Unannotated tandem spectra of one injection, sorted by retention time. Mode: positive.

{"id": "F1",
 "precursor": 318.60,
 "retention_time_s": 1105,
 "peaks": [[105.065,44],[107.082,44],[109.044,100],[119.084,48],[135.081,46],[143.084,45],[145.098,45],[145.101,45],[157.101,46],[159.115,44],[161.096,44],[183.114,42],[199.108,50],[262.101,73]]}

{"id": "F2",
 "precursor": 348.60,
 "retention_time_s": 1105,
 "peaks": [[107.084,83],[109.063,76],[119.084,90],[135.078,90],[145.101,94],[147.081,72],[149.094,72],[157.097,96],[159.113,72],[161.096,84],[173.095,100],[227.105,84],[241.117,77],[269.148,77]]}

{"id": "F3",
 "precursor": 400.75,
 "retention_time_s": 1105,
 "peaks": [[107.085,75],[109.064,66],[119.084,74],[135.079,69],[140.107,84],[145.098,65],[207.087,100],[373.163,71],[373.171,69],[387.186,69],[391.163,72],[391.174,78],[391.182,66],[391.188,64]]}

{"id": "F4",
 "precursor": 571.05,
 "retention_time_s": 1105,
 "peaks": [[513.207,73],[513.242,74],[515.197,64],[515.239,100],[519.175,74],[519.207,70],[519.239,75],[527.258,63],[529.204,67],[529.210,65],[533.242,94],[541.234,63],[547.250,67],[557.203,65]]}

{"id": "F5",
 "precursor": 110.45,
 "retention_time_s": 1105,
 "peaks": [[51.022,11],[55.934,85],[56.941,16],[57.934,29],[58.064,100],[59.071,28],[62.928,12],[65.037,16],[72.936,30],[77.037,34],[79.053,14],[81.936,83],[91.054,22],[105.069,12]]}

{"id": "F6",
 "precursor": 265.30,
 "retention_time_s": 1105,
 "peaks": [[105.069,91],[107.084,56],[119.084,100],[131.083,78],[143.082,81],[145.099,82],[155.082,68],[157.096,60],[157.099,93],[169.097,58],[171.117,56],[173.091,66],[181.100,56],[185.093,56]]}

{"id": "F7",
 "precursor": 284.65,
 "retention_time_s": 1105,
 "peaks": [[105.068,100],[119.084,89],[119.087,73],[131.084,69],[133.099,64],[135.079,59],[143.080,68],[145.099,91],[157.097,65],[157.103,58],[159.113,71],[161.094,58],[171.115,59],[183.114,65]]}

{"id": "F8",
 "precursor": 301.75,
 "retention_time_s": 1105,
 "peaks": [[105.067,85],[107.084,76],[119.082,100],[119.085,96],[131.084,91],[135.079,72],[143.084,85],[145.098,92],[157.097,72],[169.099,69],[171.115,77],[171.119,71],[173.093,91],[187.112,69]]}

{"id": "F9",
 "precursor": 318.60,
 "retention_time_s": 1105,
 "peaks": [[105.068,80],[107.084,78],[109.041,100],[109.061,73],[119.082,73],[131.083,82],[145.099,71],[161.094,86],[171.117,80],[181.098,76],[199.112,78],[211.108,75],[225.123,73],[315.161,85]]}

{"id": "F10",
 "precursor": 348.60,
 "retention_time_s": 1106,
 "peaks": [[105.068,75],[107.084,98],[119.084,100],[121.064,76],[131.083,73],[133.101,74],[135.081,76],[143.084,81],[145.101,94],[157.097,80],[173.091,71],[173.095,73],[183.116,86],[343.155,69]]}

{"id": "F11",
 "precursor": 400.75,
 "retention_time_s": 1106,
 "peaks": [[135.078,53],[140.105,100],[149.094,38],[207.087,66],[207.091,77],[373.158,46],[373.168,51],[387.189,37],[389.183,38],[389.199,40],[391.163,37],[391.174,63],[391.182,53],[391.191,42]]}

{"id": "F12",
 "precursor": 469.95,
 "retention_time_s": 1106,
 "peaks": [[437.220,48],[443.208,53],[445.182,51],[447.189,64],[456.212,56],[456.227,50],[457.211,52],[459.195,50],[459.201,63],[459.237,50],[459.249,60],[459.255,100],[463.280,55],[463.286,61]]}

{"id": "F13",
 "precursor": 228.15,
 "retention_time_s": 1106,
 "peaks": [[79.053,50],[91.054,64],[93.069,51],[105.069,100],[115.053,47],[119.081,67],[119.084,85],[128.059,78],[129.068,65],[131.084,65],[143.082,55],[145.098,56],[145.101,52],[157.064,55]]}

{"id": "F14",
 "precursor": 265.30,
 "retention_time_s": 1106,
 "peaks": [[105.068,97],[107.084,68],[119.084,100],[129.070,65],[131.083,78],[143.082,89],[145.099,71],[155.084,69],[157.099,81],[157.103,85],[169.099,81],[171.115,69],[187.108,68],[198.064,66]]}

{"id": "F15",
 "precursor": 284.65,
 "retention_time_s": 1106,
 "peaks": [[91.054,59],[105.067,100],[107.085,65],[117.069,56],[119.082,71],[131.083,56],[133.099,55],[143.087,57],[145.098,82],[157.101,71],[173.093,59],[190.086,55],[199.110,57],[207.111,54]]}

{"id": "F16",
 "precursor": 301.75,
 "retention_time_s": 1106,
 "peaks": [[105.065,73],[105.068,88],[105.071,71],[119.084,96],[123.079,72],[131.084,100],[143.084,72],[145.098,81],[145.101,67],[157.101,77],[171.113,74],[171.117,69],[183.114,68],[211.108,76]]}

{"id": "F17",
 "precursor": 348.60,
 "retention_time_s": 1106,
 "peaks": [[107.082,71],[107.085,93],[119.081,76],[119.084,100],[123.079,77],[131.083,78],[135.078,97],[145.099,77],[157.099,83],[161.090,72],[161.094,93],[173.093,86],[187.112,98],[329.173,72]]}

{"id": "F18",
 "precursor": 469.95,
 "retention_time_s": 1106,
 "peaks": [[435.203,49],[441.189,51],[441.218,52],[443.211,52],[445.205,54],[451.176,48],[455.199,51],[455.235,48],[456.221,100],[457.217,62],[459.213,58],[459.255,83],[461.270,54],[467.201,56]]}

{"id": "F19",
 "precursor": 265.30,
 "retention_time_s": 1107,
 "peaks": [[105.066,100],[105.071,82],[119.082,88],[131.082,78],[131.086,94],[155.082,80],[157.097,99],[157.101,85],[169.099,88],[185.097,78],[198.062,90],[198.066,99],[257.100,93],[257.107,79]]}

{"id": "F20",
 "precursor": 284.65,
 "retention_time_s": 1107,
 "peaks": [[105.068,93],[109.063,70],[119.082,86],[131.082,67],[131.086,84],[132.063,64],[133.101,78],[143.082,77],[145.099,100],[157.099,70],[161.094,68],[190.083,72],[190.086,71],[207.113,63]]}

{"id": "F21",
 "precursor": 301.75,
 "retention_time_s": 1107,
 "peaks": [[105.068,87],[107.084,76],[119.082,100],[131.086,68],[143.082,78],[145.099,99],[155.086,82],[157.099,68],[157.103,81],[161.090,80],[183.114,69],[187.113,67],[197.097,66],[299.164,65]]}

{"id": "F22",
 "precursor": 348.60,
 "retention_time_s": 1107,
 "peaks": [[105.069,100],[107.085,57],[109.061,60],[119.082,74],[131.084,59],[135.076,66],[135.081,82],[143.084,57],[145.098,69],[145.101,61],[157.097,57],[173.093,64],[187.110,56],[317.081,60]]}

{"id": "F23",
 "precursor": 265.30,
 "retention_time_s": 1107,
 "peaks": [[105.069,97],[119.084,94],[129.067,66],[131.081,64],[131.084,69],[143.084,85],[145.098,86],[157.101,100],[169.099,70],[198.060,66],[198.064,99],[198.070,79],[257.102,97],[257.109,79]]}

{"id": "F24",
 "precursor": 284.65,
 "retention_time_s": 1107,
 "peaks": [[105.068,73],[119.082,63],[119.085,65],[131.084,75],[132.063,57],[143.080,54],[143.084,59],[145.099,53],[147.088,54],[157.101,79],[159.115,61],[171.113,57],[190.084,100],[207.113,82]]}

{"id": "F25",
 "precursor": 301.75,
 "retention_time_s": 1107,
 "peaks": [[105.068,63],[107.084,53],[119.084,80],[121.062,51],[123.080,50],[135.079,55],[143.084,53],[145.101,68],[147.079,52],[157.099,100],[159.115,54],[169.101,63],[173.097,55],[185.095,54]]}

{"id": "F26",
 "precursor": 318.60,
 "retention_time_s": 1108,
 "peaks": [[105.068,93],[107.084,77],[119.082,90],[119.085,96],[131.082,77],[135.078,84],[145.099,87],[157.099,90],[161.094,81],[173.095,100],[183.114,72],[199.108,71],[209.132,76],[315.156,79]]}

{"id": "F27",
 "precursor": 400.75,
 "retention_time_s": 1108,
 "peaks": [[105.068,28],[109.063,31],[128.067,33],[131.082,30],[135.078,34],[140.105,51],[161.094,29],[199.110,26],[207.081,36],[207.089,100],[389.191,28],[391.166,33],[391.174,32],[391.182,26]]}

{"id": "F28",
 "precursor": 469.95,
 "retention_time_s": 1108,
 "peaks": [[207.085,42],[207.089,47],[207.099,33],[442.219,34],[447.201,24],[455.202,24],[456.203,38],[456.218,100],[457.223,36],[457.238,26],[459.246,27],[459.258,25],[463.201,24],[463.274,23]]}

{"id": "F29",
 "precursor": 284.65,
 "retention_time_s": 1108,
 "peaks": [[105.068,100],[105.071,76],[119.085,97],[131.081,75],[133.098,92],[143.082,79],[145.097,88],[145.101,89],[147.090,86],[157.101,68],[161.094,68],[162.090,75],[183.114,68],[190.086,80]]}

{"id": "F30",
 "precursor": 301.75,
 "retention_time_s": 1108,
 "peaks": [[81.069,73],[105.068,78],[119.082,100],[121.099,70],[131.082,75],[131.086,94],[133.099,84],[143.080,74],[145.099,86],[157.101,80],[159.117,76],[171.115,73],[173.095,76],[244.168,80]]}

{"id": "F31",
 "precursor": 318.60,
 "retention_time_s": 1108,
 "peaks": [[105.068,81],[105.071,85],[107.083,75],[119.084,100],[131.084,75],[135.081,83],[143.085,68],[145.099,87],[157.101,72],[159.078,84],[161.094,76],[173.093,69],[213.122,84],[313.178,70]]}

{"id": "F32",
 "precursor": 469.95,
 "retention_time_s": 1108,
 "peaks": [[207.091,77],[248.148,27],[441.189,27],[449.222,26],[453.197,28],[456.203,28],[456.224,100],[456.245,28],[457.208,26],[457.217,35],[457.223,40],[457.238,30],[459.218,27],[463.286,28]]}

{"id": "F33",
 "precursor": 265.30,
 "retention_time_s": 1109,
 "peaks": [[105.069,92],[119.084,93],[119.087,81],[131.082,71],[131.086,88],[143.080,68],[143.085,74],[145.099,100],[157.099,95],[159.113,68],[169.097,61],[173.097,62],[198.065,95],[257.100,84]]}

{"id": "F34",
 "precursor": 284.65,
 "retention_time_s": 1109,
 "peaks": [[105.068,75],[119.084,86],[131.084,100],[132.062,76],[133.101,61],[143.084,84],[155.085,74],[157.097,81],[169.097,79],[169.101,66],[171.117,70],[173.095,61],[190.082,82],[207.113,74]]}

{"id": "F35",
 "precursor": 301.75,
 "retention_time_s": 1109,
 "peaks": [[105.068,50],[107.083,45],[119.081,66],[119.084,100],[131.086,47],[143.085,48],[145.101,46],[157.097,56],[157.101,57],[159.115,59],[185.093,48],[244.163,54],[244.170,66],[299.162,46]]}

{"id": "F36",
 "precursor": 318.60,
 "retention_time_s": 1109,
 "peaks": [[105.066,73],[119.084,100],[119.087,65],[131.082,68],[133.099,74],[135.076,63],[135.079,64],[145.097,82],[145.101,84],[159.113,67],[173.091,70],[183.116,94],[187.109,65],[315.156,85]]}

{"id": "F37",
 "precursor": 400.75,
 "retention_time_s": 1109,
 "peaks": [[109.062,43],[119.084,39],[121.062,40],[123.079,39],[135.078,39],[149.095,40],[161.092,44],[173.093,44],[173.097,39],[207.091,100],[375.175,41],[385.163,38],[391.163,42],[391.179,40]]}

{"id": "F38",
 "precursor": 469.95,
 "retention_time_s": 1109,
 "peaks": [[207.091,100],[441.191,40],[443.199,27],[447.240,24],[456.221,80],[456.227,74],[456.233,58],[457.211,33],[457.220,41],[457.232,46],[459.209,33],[459.239,29],[459.254,26],[461.209,26]]}

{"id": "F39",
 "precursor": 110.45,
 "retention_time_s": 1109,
 "peaks": [[55.053,13],[55.934,82],[56.941,16],[57.934,30],[58.064,100],[59.072,35],[62.927,14],[62.929,15],[65.038,17],[72.936,36],[77.037,31],[79.052,12],[81.936,76],[91.054,26]]}

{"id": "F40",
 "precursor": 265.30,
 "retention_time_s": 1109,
 "peaks": [[105.068,96],[107.083,83],[117.070,64],[119.082,96],[129.068,79],[131.082,90],[143.082,87],[143.085,74],[145.099,100],[155.082,91],[157.099,98],[169.101,65],[171.115,71],[173.091,78]]}

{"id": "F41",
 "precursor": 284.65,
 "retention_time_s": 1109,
 "peaks": [[105.068,65],[119.082,73],[119.085,61],[131.084,74],[132.065,80],[133.101,64],[143.085,66],[145.099,100],[157.097,78],[169.101,60],[171.117,56],[173.095,60],[190.082,56],[207.115,60]]}

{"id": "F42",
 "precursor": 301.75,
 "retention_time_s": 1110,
 "peaks": [[105.066,63],[105.071,55],[107.083,51],[119.082,100],[119.087,68],[123.079,53],[131.084,68],[143.084,61],[145.099,79],[157.097,53],[159.115,50],[169.095,50],[244.166,64],[244.170,71]]}

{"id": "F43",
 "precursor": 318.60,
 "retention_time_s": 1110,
 "peaks": [[95.083,70],[119.082,88],[121.102,77],[123.079,72],[131.084,73],[133.101,74],[135.078,72],[143.082,81],[145.101,100],[157.099,90],[161.094,70],[173.093,76],[183.114,77],[199.112,83]]}

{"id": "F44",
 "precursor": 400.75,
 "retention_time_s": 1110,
 "peaks": [[107.083,61],[119.081,57],[119.084,74],[121.061,50],[123.079,49],[135.078,82],[145.101,54],[161.092,48],[207.085,75],[207.089,100],[207.093,81],[373.193,47],[387.172,49],[391.165,62]]}

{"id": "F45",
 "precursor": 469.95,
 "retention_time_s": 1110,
 "peaks": [[207.089,100],[435.202,35],[441.212,33],[456.215,44],[456.224,57],[456.230,62],[457.211,33],[457.223,38],[459.212,39],[459.239,30],[459.251,31],[459.257,30],[463.189,36],[463.280,36]]}

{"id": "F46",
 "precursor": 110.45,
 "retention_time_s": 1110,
 "peaks": [[51.022,15],[55.933,93],[56.941,22],[57.933,24],[58.064,100],[59.071,27],[59.929,10],[62.928,17],[65.037,13],[72.936,39],[77.037,30],[79.052,12],[81.936,82],[91.052,22]]}

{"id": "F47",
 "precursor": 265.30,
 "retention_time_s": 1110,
 "peaks": [[105.069,77],[119.082,100],[119.085,71],[129.068,58],[131.086,86],[141.067,62],[143.084,78],[145.097,91],[155.084,64],[157.097,93],[157.101,87],[161.092,61],[169.099,57],[171.113,57]]}

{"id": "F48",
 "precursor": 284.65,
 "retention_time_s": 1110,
 "peaks": [[105.068,100],[119.084,91],[119.087,69],[131.086,58],[132.063,50],[143.084,58],[145.099,59],[157.097,62],[157.101,76],[169.099,48],[171.113,57],[173.095,49],[183.114,51],[195.117,48]]}

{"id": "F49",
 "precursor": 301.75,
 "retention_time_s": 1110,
 "peaks": [[95.085,61],[105.066,55],[105.069,63],[119.082,100],[119.085,88],[131.084,55],[133.096,56],[133.099,56],[135.079,60],[145.099,66],[159.115,57],[169.099,57],[185.093,55],[244.166,64]]}

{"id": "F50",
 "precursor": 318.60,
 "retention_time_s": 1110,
 "peaks": [[105.068,59],[107.083,62],[119.084,67],[131.082,62],[133.099,56],[135.076,54],[145.099,65],[155.082,66],[157.096,52],[171.111,55],[171.115,100],[173.093,53],[199.110,53],[315.156,60]]}

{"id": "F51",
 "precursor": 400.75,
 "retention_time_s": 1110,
 "peaks": [[135.078,73],[207.089,100],[375.170,68],[377.160,86],[379.194,84],[383.190,68],[385.155,84],[385.163,82],[387.174,71],[387.186,70],[391.154,80],[391.165,82],[391.174,76],[391.179,71]]}

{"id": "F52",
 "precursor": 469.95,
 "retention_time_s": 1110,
 "peaks": [[207.089,100],[435.229,39],[439.180,35],[441.174,35],[441.183,36],[445.199,35],[450.219,38],[456.209,50],[456.221,43],[457.229,34],[459.206,34],[459.242,39],[459.251,44],[459.257,36]]}

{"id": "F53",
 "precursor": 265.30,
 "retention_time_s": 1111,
 "peaks": [[105.067,86],[105.069,100],[119.082,64],[129.068,78],[131.083,65],[133.101,61],[143.082,76],[143.085,65],[145.098,74],[145.101,72],[155.084,69],[157.099,84],[169.099,74],[171.119,66]]}

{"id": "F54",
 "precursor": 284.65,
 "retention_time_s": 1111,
 "peaks": [[105.067,96],[107.085,68],[119.084,100],[121.099,62],[131.083,63],[133.096,60],[133.099,74],[135.079,62],[143.082,62],[145.099,98],[147.079,63],[157.096,72],[171.113,66],[173.095,73]]}

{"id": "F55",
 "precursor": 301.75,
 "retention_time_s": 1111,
 "peaks": [[105.068,90],[105.071,78],[107.084,74],[119.082,100],[119.085,99],[131.081,69],[131.084,65],[143.085,77],[145.096,67],[145.099,75],[157.099,78],[161.096,67],[171.115,74],[199.108,64]]}

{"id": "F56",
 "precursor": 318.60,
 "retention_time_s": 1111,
 "peaks": [[105.071,66],[107.082,71],[119.084,100],[145.103,78],[157.099,67],[159.115,93],[169.099,67],[173.093,71],[173.097,78],[183.114,69],[307.162,67],[315.151,89],[315.161,82],[315.166,67]]}

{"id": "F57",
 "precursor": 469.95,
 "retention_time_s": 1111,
 "peaks": [[207.091,100],[435.211,28],[439.218,27],[441.177,29],[442.195,27],[456.221,32],[456.227,28],[459.201,29],[459.207,37],[459.219,31],[459.228,37],[459.237,37],[459.246,38],[459.255,47]]}

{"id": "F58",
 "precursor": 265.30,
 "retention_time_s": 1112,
 "peaks": [[105.065,55],[105.069,87],[119.084,100],[129.068,57],[131.084,84],[133.098,57],[142.076,52],[143.082,84],[145.098,87],[155.080,55],[157.099,81],[171.113,56],[173.093,52],[181.098,53]]}

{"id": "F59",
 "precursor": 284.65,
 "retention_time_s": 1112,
 "peaks": [[105.067,85],[119.085,96],[131.081,77],[131.086,84],[133.099,79],[143.082,85],[145.098,100],[145.101,94],[157.099,70],[159.113,73],[161.092,68],[161.096,73],[199.108,69],[269.088,81]]}

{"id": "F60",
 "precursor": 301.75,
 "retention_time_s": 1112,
 "peaks": [[81.070,73],[105.068,100],[107.085,94],[119.082,99],[131.083,67],[133.099,81],[143.084,76],[145.103,76],[147.114,73],[157.099,87],[159.080,79],[159.115,83],[171.115,78],[299.162,93]]}

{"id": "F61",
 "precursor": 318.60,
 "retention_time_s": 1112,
 "peaks": [[105.067,84],[107.082,91],[107.085,100],[119.082,90],[121.064,81],[131.081,70],[143.084,77],[145.098,76],[147.078,77],[157.096,73],[157.101,71],[169.099,75],[199.110,69],[315.151,78]]}

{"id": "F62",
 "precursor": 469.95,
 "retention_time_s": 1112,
 "peaks": [[109.061,28],[207.093,100],[437.193,25],[441.195,29],[442.210,38],[443.193,35],[447.213,28],[449.222,32],[452.176,25],[457.235,25],[459.216,62],[459.252,43],[461.258,26],[463.207,30]]}

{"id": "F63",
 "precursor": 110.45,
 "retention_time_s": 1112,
 "peaks": [[51.022,13],[55.053,10],[55.934,83],[56.941,17],[57.934,26],[58.064,100],[59.073,28],[62.927,17],[65.038,19],[72.937,33],[77.037,30],[79.053,12],[81.936,80],[91.052,20]]}

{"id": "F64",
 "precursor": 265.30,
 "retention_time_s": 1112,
 "peaks": [[105.068,72],[107.082,59],[119.082,82],[128.061,56],[129.071,48],[131.084,64],[135.078,47],[141.067,47],[143.084,67],[145.098,58],[157.099,100],[169.099,50],[171.115,65],[173.093,47]]}

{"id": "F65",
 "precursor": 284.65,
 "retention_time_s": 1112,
 "peaks": [[105.065,67],[105.068,75],[107.084,63],[109.063,57],[119.082,56],[119.085,63],[131.084,62],[145.098,60],[157.099,67],[159.115,56],[160.059,61],[173.093,60],[269.086,66],[269.093,100]]}

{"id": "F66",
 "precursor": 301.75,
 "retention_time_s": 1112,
 "peaks": [[105.067,100],[107.084,78],[119.081,89],[119.087,86],[121.062,75],[133.099,77],[135.078,79],[143.084,75],[145.099,75],[155.084,88],[157.097,98],[173.097,74],[183.112,74],[197.130,72]]}

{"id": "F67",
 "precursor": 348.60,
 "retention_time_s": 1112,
 "peaks": [[105.068,80],[107.084,73],[119.082,82],[131.084,73],[133.099,69],[145.099,83],[147.078,75],[173.095,74],[176.137,88],[176.141,100],[244.150,86],[244.155,98],[244.161,83],[329.173,70]]}

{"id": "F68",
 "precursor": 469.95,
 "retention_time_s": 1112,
 "peaks": [[207.091,100],[435.191,22],[437.196,23],[441.212,24],[442.198,32],[445.194,28],[447.183,28],[447.195,25],[457.217,25],[459.167,22],[459.219,37],[459.252,41],[463.283,22],[467.198,23]]}

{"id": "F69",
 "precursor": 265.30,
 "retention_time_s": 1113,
 "peaks": [[105.069,98],[107.085,68],[109.063,68],[119.082,100],[129.070,68],[131.083,78],[133.098,70],[143.082,91],[145.098,84],[145.101,80],[147.076,87],[157.099,99],[169.101,68],[171.111,69]]}

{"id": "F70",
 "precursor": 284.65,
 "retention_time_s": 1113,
 "peaks": [[83.083,66],[105.067,93],[106.063,64],[107.084,66],[117.069,68],[119.082,70],[119.085,71],[131.083,71],[145.096,70],[157.101,66],[159.115,77],[173.095,67],[269.086,100],[269.091,98]]}

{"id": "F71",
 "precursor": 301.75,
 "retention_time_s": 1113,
 "peaks": [[105.065,62],[105.068,77],[107.082,80],[119.082,91],[131.086,72],[135.076,70],[143.082,69],[145.099,100],[157.097,76],[157.101,88],[171.080,63],[171.113,76],[197.093,71],[199.114,65]]}

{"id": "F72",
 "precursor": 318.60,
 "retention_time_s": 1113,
 "peaks": [[105.069,70],[107.084,76],[143.084,71],[145.096,74],[157.099,71],[159.113,68],[161.094,100],[169.099,69],[171.119,66],[183.112,59],[225.127,58],[297.082,70],[307.160,71],[315.156,85]]}

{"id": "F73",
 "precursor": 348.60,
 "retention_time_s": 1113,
 "peaks": [[105.069,74],[107.084,85],[119.084,85],[131.083,87],[133.099,100],[135.079,93],[145.099,88],[147.078,83],[157.101,94],[161.096,76],[173.091,84],[187.110,71],[199.110,86],[211.110,74]]}

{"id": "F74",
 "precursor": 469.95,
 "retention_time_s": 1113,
 "peaks": [[207.089,100],[437.199,30],[441.168,33],[441.189,34],[442.204,45],[443.214,34],[447.216,29],[456.218,34],[457.217,39],[459.198,35],[459.210,49],[459.231,42],[459.252,54],[463.226,30]]}

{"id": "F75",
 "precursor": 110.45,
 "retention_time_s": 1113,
 "peaks": [[51.022,12],[55.933,81],[56.940,16],[57.934,24],[58.064,100],[59.072,30],[62.928,15],[65.038,14],[72.935,33],[72.937,33],[77.037,29],[79.053,12],[81.937,73],[91.054,22]]}

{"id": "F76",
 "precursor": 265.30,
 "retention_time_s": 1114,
 "peaks": [[105.068,86],[107.082,68],[119.081,79],[119.084,96],[119.087,82],[131.084,88],[143.084,100],[145.099,93],[147.079,90],[155.084,65],[157.099,92],[159.078,71],[234.078,87],[262.069,69]]}

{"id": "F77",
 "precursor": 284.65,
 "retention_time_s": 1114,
 "peaks": [[105.068,100],[106.062,95],[119.082,83],[131.084,72],[133.098,82],[145.099,69],[157.099,78],[157.103,77],[161.094,73],[162.127,72],[171.117,69],[173.091,78],[187.111,68],[269.088,99]]}

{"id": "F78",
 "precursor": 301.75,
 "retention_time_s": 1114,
 "peaks": [[105.068,100],[107.083,73],[119.082,87],[121.062,71],[131.084,98],[135.076,89],[143.082,100],[145.096,75],[145.099,89],[155.082,78],[157.099,77],[187.111,83],[197.130,73],[299.169,72]]}

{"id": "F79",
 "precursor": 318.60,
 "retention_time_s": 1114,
 "peaks": [[105.066,67],[107.083,73],[119.084,87],[131.082,65],[135.078,67],[143.082,64],[145.097,68],[157.099,70],[159.080,81],[171.115,71],[195.115,69],[199.112,67],[297.089,100],[315.159,91]]}

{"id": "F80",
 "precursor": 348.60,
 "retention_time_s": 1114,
 "peaks": [[105.068,76],[107.085,76],[119.084,100],[123.077,70],[131.084,78],[133.099,67],[135.078,77],[145.101,77],[149.092,73],[157.099,66],[159.078,78],[161.092,73],[173.095,66],[199.112,79]]}

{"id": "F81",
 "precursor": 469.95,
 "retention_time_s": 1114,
 "peaks": [[207.091,100],[441.189,34],[442.215,28],[443.205,34],[445.199,28],[445.235,29],[447.216,28],[449.222,28],[455.208,35],[459.200,37],[459.215,42],[459.248,62],[461.197,34],[461.227,29]]}

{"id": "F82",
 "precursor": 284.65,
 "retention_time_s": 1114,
 "peaks": [[105.066,100],[105.071,76],[106.065,75],[107.083,87],[119.082,80],[143.082,74],[143.085,66],[145.097,89],[145.101,75],[157.099,77],[159.117,67],[173.093,78],[269.088,74],[269.093,73]]}

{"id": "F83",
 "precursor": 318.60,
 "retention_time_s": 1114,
 "peaks": [[105.068,100],[107.082,62],[119.082,81],[119.085,69],[121.064,67],[131.084,63],[145.099,65],[157.096,66],[157.099,95],[159.113,60],[161.092,68],[169.099,59],[211.110,81],[239.137,64]]}

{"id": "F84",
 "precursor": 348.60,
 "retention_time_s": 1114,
 "peaks": [[105.068,100],[107.085,90],[119.085,94],[123.079,77],[131.084,71],[133.099,88],[135.079,76],[145.097,75],[145.101,75],[157.101,73],[161.096,86],[173.091,92],[183.112,75],[183.119,72]]}

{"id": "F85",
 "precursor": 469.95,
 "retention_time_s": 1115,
 "peaks": [[161.096,31],[207.091,100],[441.177,41],[445.205,42],[445.220,41],[451.209,31],[453.188,39],[457.172,41],[457.205,31],[459.224,46],[459.257,56],[461.218,40],[463.283,35],[467.210,31]]}

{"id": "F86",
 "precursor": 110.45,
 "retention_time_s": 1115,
 "peaks": [[51.022,11],[55.053,11],[55.933,87],[56.941,15],[57.934,26],[58.064,100],[59.072,28],[62.928,18],[65.037,12],[72.936,34],[77.037,26],[79.051,9],[81.937,81],[91.054,19]]}

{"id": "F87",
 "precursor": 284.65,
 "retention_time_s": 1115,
 "peaks": [[105.068,100],[106.065,68],[107.086,84],[119.081,69],[119.084,92],[131.081,70],[131.086,72],[143.082,80],[143.085,74],[157.097,82],[162.127,82],[171.115,70],[173.093,69],[269.091,78]]}

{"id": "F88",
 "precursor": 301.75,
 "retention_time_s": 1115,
 "peaks": [[105.069,71],[109.064,60],[119.082,73],[121.064,71],[131.084,60],[133.096,68],[143.085,74],[145.098,100],[155.082,60],[157.099,93],[173.091,62],[183.118,58],[185.095,56],[225.125,56]]}

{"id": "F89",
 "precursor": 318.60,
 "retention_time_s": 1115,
 "peaks": [[105.069,67],[107.086,63],[119.082,100],[135.078,70],[143.082,97],[145.098,87],[157.099,84],[159.078,64],[159.115,76],[161.090,68],[169.097,65],[201.124,61],[225.129,86],[253.122,68]]}

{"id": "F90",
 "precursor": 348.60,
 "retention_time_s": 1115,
 "peaks": [[105.069,65],[107.082,62],[107.085,63],[119.081,89],[119.084,82],[121.099,69],[123.079,100],[131.086,61],[135.078,69],[145.099,65],[149.095,67],[173.093,69],[331.150,74],[345.168,62]]}

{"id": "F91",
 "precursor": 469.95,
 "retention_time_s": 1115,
 "peaks": [[207.089,100],[207.093,83],[441.177,26],[441.186,27],[445.220,39],[445.226,44],[445.232,43],[445.241,26],[446.231,24],[459.243,33],[459.258,38],[459.264,37],[459.270,24],[467.217,29]]}

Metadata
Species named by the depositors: Water
Material: river water passive sampler extract
Method: in-house method, reversed-phase LC-HRMS
Accession: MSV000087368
